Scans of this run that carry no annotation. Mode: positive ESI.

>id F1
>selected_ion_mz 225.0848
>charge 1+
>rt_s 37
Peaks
131.124,8
193.058,100
225.085,36
//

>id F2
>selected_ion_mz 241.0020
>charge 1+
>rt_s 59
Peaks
80.975,3
204.981,4
222.991,25
241.002,100
//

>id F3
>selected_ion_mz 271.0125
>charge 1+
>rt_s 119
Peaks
114.140,5
210.992,10
221.215,6
227.090,6
241.002,8
253.003,13
271.013,100
//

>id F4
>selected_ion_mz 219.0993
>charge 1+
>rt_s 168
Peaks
55.935,4
60.045,5
86.097,5
86.120,5
105.070,5
120.081,7
132.102,8
159.116,5
163.040,6
173.096,7
191.070,8
201.055,10
211.045,11
219.098,100
//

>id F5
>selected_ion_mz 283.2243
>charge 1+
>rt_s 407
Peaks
57.070,34
69.070,51
81.070,62
83.086,66
95.086,100
107.085,54
109.102,43
143.086,57
145.101,66
155.085,57
171.117,72
187.112,46
223.147,86
238.834,52
265.195,82
//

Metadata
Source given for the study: environmental samples
Instrument: Q Exactive
Study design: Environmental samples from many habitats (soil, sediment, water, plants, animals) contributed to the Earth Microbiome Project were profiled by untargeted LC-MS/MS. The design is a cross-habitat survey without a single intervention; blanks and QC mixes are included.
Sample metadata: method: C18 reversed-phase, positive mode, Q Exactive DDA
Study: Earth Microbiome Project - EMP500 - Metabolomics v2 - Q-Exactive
